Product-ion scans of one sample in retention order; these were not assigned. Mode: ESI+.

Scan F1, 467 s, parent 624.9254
622.027	100
117.096	71
175.136	38
598.402	36
535.311	31
99.086	30
477.270	29
419.222	28
103.045	27
389.253	27
621.415	25
593.348	20
233.180	19
157.123	18

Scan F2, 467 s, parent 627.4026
627.402	100
117.096	4
361.182	3
598.396	3
175.138	2
477.269	2
419.226	2
233.180	2
593.350	2
389.250	2
598.905	2
303.143	2
103.044	2
447.289	1

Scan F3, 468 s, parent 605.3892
605.389	100
165.095	14
117.096	4
576.386	3
103.045	3
175.137	2
99.087	2
576.887	2
166.098	2
431.390	2
549.325	2
317.162	2
313.202	2
87.049	2

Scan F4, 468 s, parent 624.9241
622.029	100
117.096	49
621.408	40
175.136	30
535.310	23
361.186	22
419.231	22
623.038	21
233.179	18
103.047	18
593.350	16
621.917	15
477.264	14
598.905	14

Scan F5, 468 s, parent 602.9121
175.138	100
117.096	74
165.097	70
576.385	56
491.287	49
103.045	43
549.327	37
433.240	36
389.250	33
233.174	30
131.076	30
157.109	29
87.050	28
569.381	27

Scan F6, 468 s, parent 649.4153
649.415	100
471.381	14
647.440	6
131.076	5
472.382	4
335.255	3
620.416	3
117.097	3
157.127	3
389.251	3
647.356	3
115.081	3
336.264	3
175.138	2

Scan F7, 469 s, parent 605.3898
605.389	100
165.096	7
433.246	3
603.413	2
117.097	2
576.387	2
103.044	2
175.137	2
491.283	2
576.895	2
549.333	1
233.176	1
313.199	1
375.200	1

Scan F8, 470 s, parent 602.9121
117.096	100
576.393	83
549.322	82
576.897	79
599.404	66
375.201	63
175.138	58
433.247	58
103.044	57
491.287	51
115.081	46
99.086	38
165.094	38
601.395	36

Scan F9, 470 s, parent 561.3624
561.364	100
525.351	40
525.856	25
131.075	12
558.355	7
558.029	6
526.348	5
175.136	3
559.375	3
558.698	3
132.081	2
99.085	2
519.292	2

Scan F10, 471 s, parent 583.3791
583.377	100
554.878	5
117.097	3
554.371	3
175.136	3
505.304	2
547.364	2
157.129	2
117.060	2
389.210	2
447.256	2
233.178	1
115.082	1
331.177	1

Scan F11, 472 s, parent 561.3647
561.364	100
525.354	31
525.855	26
559.377	12
558.026	9
558.365	7
558.701	6
87.048	5
526.358	4
175.135	4
505.336	4
131.075	4

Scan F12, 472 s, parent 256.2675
256.267	100
102.097	13
88.081	7
252.954	3
116.112	3
144.139	2

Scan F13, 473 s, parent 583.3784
583.377	100
554.376	5
554.875	3
447.261	3
389.216	2
175.138	2
313.202	2
563.353	2
505.300	2
528.352	2
117.096	2
233.178	2
555.376	1
331.180	1

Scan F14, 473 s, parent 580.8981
554.375	100
389.215	91
117.096	90
554.879	66
175.137	61
117.060	38
447.260	38
145.091	38
563.337	34
331.176	32
505.308	32
115.080	31
389.251	31
233.178	31

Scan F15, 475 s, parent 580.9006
554.374	100
117.096	58
447.260	44
554.877	44
389.219	41
505.296	28
117.059	27
175.139	27
157.125	24
145.091	23
563.353	20
233.178	20
131.077	20
564.346	18

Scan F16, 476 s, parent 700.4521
700.452	100
117.097	8
175.135	4
233.180	3
565.322	3
157.110	3
681.407	2
131.073	2
103.045	2
664.945	2
87.051	2
186.129	2
118.100	2
133.093	2

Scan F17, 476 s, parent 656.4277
656.426	100
117.098	6
131.074	4
620.417	4
175.137	3
87.050	3
620.917	3
103.044	2
621.410	2
627.426	2
419.227	2
477.275	2
291.221	1
81.075	1

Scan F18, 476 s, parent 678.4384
678.440	100
175.137	7
117.098	5
405.214	2
108.091	2
675.443	2
649.435	2
157.130	2
131.074	2
103.044	2
81.036	2
163.098	2
580.337	2
255.159	1

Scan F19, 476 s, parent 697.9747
694.468	100
175.139	83
117.097	75
623.363	35
233.178	34
99.086	33
694.961	32
103.044	29
391.198	28
693.956	24
157.110	22
449.239	22
158.082	20
671.452	19

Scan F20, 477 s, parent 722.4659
722.466	100
117.096	9
175.139	6
693.466	4
377.178	3
180.091	3
233.179	3
133.093	3
157.108	3
609.341	3
331.219	2
523.310	2
319.138	2
551.299	2

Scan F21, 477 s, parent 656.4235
656.424	100
117.096	5
175.136	4
361.183	2
233.179	2
593.352	2
620.411	2
419.228	2
477.272	2
651.395	2
535.311	2
389.246	1
621.408	1
87.052	1

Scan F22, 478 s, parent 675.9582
117.097	100
672.452	81
175.138	80
233.180	59
157.126	55
649.432	53
637.377	44
649.940	41
521.296	40
103.045	36
389.251	36
579.336	34
313.201	29
405.213	28

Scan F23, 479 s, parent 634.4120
634.409	100
117.097	4
103.045	3
313.198	3
605.406	2
433.244	2
175.138	2
631.450	2
233.180	2
87.049	2
375.200	2
598.399	2
108.091	2
491.277	2

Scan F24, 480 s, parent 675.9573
672.452	100
672.950	53
117.097	30
175.137	26
637.378	17
347.175	16
671.951	16
233.178	16
579.334	15
131.074	14
115.079	13
103.043	13
649.438	13
186.128	13

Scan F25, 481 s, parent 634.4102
634.410	100
117.095	4
605.407	3
175.137	3
433.244	2
491.287	2
549.326	2
375.199	2
331.209	2
103.044	2
605.916	2
389.249	2
233.176	1
186.127	1

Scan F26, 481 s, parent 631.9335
117.094	100
175.137	79
433.243	66
605.410	64
375.204	63
549.328	60
103.044	58
607.363	56
115.080	52
87.050	42
389.250	41
313.203	40
99.085	38
491.285	33

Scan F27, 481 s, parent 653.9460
650.434	100
117.096	86
175.135	61
650.941	35
419.227	30
651.406	30
99.086	22
651.371	21
627.419	20
477.270	19
186.125	19
205.110	19
233.180	18
147.071	18

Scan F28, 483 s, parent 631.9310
117.097	100
628.418	90
433.242	46
175.136	46
629.440	40
389.252	40
313.199	36
607.370	35
349.210	34
491.285	34
233.181	33
317.162	29
549.327	28
375.202	27

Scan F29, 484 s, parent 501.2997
501.298	100
499.338	17
499.374	16
498.374	4
499.280	4
197.081	2
483.344	2
498.328	2

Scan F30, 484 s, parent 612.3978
612.396	100
583.398	5
389.216	4
175.137	4
117.096	3
447.257	3
313.203	3
117.059	3
583.902	3
505.291	2
279.235	2
584.392	2
322.108	2
233.178	2

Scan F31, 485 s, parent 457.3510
457.350	100
165.096	26
121.107	6
137.104	4
191.109	4
336.073	3
81.076	3
205.126	3
455.334	3
166.099	3

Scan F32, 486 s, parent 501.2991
499.341	100
501.298	56
498.364	3

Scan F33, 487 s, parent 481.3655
481.365	100
479.315	92
321.280	11
165.095	8
187.077	6
479.205	4
447.227	3
227.111	3
137.105	3
192.117	3

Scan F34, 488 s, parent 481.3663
481.367	100
479.315	47
399.326	7
479.252	6
187.079	4
331.270	3
395.293	3
321.275	3
109.104	2
253.129	2
451.349	2
191.106	2

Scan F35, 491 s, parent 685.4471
685.446	100
117.096	7
175.136	6
593.350	4
651.398	3
157.107	3
103.044	2
419.224	2
186.130	2
233.177	2
389.253	2
535.310	2
361.189	2
447.293	2

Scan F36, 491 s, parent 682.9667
175.138	100
117.095	90
679.456	64
651.393	56
233.179	50
419.228	48
103.046	45
535.305	44
477.268	37
186.128	34
157.127	33
389.256	33
361.184	32
331.213	31

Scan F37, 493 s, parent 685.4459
685.445	100
117.096	9
175.138	6
389.254	4
593.352	3
401.342	3
233.179	3
535.315	3
419.228	3
651.393	2
313.200	2
477.270	2
361.185	2
656.443	2

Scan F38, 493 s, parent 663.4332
663.432	100
117.096	3
433.243	3
175.137	3
389.250	2
549.323	2
103.045	2
607.373	2
661.466	2
233.180	2
491.281	2
157.112	2
331.209	2
313.203	2

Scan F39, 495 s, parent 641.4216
641.419	100
117.096	6
175.138	5
389.252	4
612.417	4
389.224	3
447.293	3
505.295	3
233.179	3
447.257	3
331.172	3
612.914	2
157.109	2
581.381	2

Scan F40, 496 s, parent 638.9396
117.096	100
389.251	66
505.300	57
175.138	53
612.414	46
99.084	44
233.181	38
581.376	37
612.926	36
635.724	34
157.127	34
581.723	33
621.389	33
563.341	32

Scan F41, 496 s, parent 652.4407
649.406	100
117.096	76
175.137	63
650.416	55
87.049	50
593.387	48
649.472	42
361.225	40
607.366	40
650.738	40
649.908	38
447.288	35
433.239	32
115.080	32

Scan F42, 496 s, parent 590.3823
590.385	100
554.375	40
554.873	27
555.375	9
175.137	8
447.292	8
321.243	7
587.377	6
389.257	6
117.095	6
568.031	6
403.229	5
133.089	5
331.212	5

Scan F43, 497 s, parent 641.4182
641.419	100
447.261	4
612.415	4
117.095	4
612.918	3
621.378	3
563.341	3
505.294	3
389.216	2
175.136	2
233.179	2
117.060	2
613.414	2
389.250	2

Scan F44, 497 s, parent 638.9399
117.096	100
612.415	89
612.917	69
389.212	68
447.256	65
563.345	60
447.295	57
175.137	52
389.258	52
505.299	47
157.126	46
233.180	44
331.177	37
371.241	35

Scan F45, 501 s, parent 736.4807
736.479	100
117.096	10
175.136	6
186.128	3
695.424	3
389.257	3
447.293	3
579.337	3
521.297	3
637.378	3
405.212	3
233.179	3
337.272	2
103.044	2

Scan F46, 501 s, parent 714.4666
714.466	100
117.096	6
175.139	4
651.394	3
186.129	3
477.271	3
447.296	3
157.109	3
103.045	2
389.255	2
709.438	2
233.176	2
147.072	2
593.349	2

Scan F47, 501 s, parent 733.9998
117.095	100
175.138	61
233.179	38
730.492	37
389.251	36
103.045	32
695.422	31
99.085	25
186.129	25
157.126	24
521.299	20
313.201	20
463.248	20
505.335	20

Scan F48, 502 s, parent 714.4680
714.466	100
117.096	5
175.138	3
477.269	3
389.254	3
157.109	3
103.044	3
651.392	3
447.296	2
709.433	2
593.356	2
233.178	2
710.439	2
186.128	2

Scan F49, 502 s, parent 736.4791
736.479	100
175.138	8
117.096	8
103.044	5
447.295	4
389.254	4
405.209	4
521.293	4
637.370	3
186.129	3
233.178	3
99.086	3
579.339	2
695.420	2

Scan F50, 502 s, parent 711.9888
117.096	100
175.137	58
103.046	42
447.293	36
157.126	34
651.395	34
419.228	33
593.351	27
389.254	27
233.179	27
205.112	25
87.050	25
709.435	24
477.272	23

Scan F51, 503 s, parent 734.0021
730.493	100
117.096	67
175.139	53
730.998	43
233.181	42
157.107	35
157.128	33
729.994	30
405.212	27
186.127	27
389.260	24
103.043	24
521.292	23
505.328	22

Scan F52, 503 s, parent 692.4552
692.453	100
117.096	6
175.137	4
491.282	3
389.252	3
607.365	3
103.044	3
549.332	2
157.109	2
433.246	2
665.402	2
313.202	2
186.128	2
233.178	2

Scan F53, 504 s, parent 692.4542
692.454	100
117.096	6
175.138	4
103.044	4
665.411	3
607.367	3
433.245	3
389.254	3
447.295	3
491.289	3
549.328	2
505.332	2
157.126	2
157.105	2

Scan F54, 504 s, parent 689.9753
117.096	100
175.138	88
433.243	60
233.178	50
491.287	48
389.253	46
607.361	44
375.200	42
447.291	39
549.328	37
157.125	31
186.130	29
665.410	29
103.044	27

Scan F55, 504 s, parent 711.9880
117.097	100
175.138	63
708.480	47
709.452	41
709.126	39
233.180	38
708.798	38
419.227	29
593.352	25
535.308	24
157.123	24
389.257	24
331.215	23
477.264	23

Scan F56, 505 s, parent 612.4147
612.416	100
117.096	7
447.296	7
505.339	6
389.253	5
563.381	5
175.139	5
331.215	3
313.204	3
99.086	2
233.179	2
81.040	2
157.109	2
371.241	2

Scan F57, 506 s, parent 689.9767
117.096	100
686.472	61
175.136	61
433.245	55
665.409	53
389.252	47
447.293	43
99.087	38
549.324	38
115.081	36
607.371	35
157.129	35
375.201	34
233.176	31

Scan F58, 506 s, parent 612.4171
612.416	100
117.096	8
389.254	7
447.293	6
175.136	5
331.215	5
233.180	4
563.373	4
186.130	4
505.337	4
313.202	3
564.377	3
99.084	2
370.361	2

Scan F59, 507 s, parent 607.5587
369.355	100
370.356	34
135.122	21
189.167	20
285.261	17
149.137	16
257.230	16
163.152	15
205.200	15
243.214	14
203.183	14
606.049	13
217.197	13
95.089	13

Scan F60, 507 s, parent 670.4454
670.440	100
117.096	9
641.440	5
447.292	4
175.138	4
389.223	4
563.341	4
447.259	3
117.061	3
505.305	3
641.942	3
157.127	3
371.245	3
621.383	2

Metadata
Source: Mus musculus
Instrument: impact
Study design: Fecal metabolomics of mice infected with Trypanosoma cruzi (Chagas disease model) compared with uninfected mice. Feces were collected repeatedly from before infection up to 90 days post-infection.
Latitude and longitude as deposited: 32.84 N, 117.26 W
Infection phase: post
Treatment: Trypanosoma cruzi infection (CL+Luc)
Health: Chagas disease (infected)
Time: day 64 post-infection
Method: LC-MS C18 positive ESI, maXis Impact
Extract: 50% methanol
Material: feces
Keywords: Chagas, fecal, Trypanosoma cruzi
Repository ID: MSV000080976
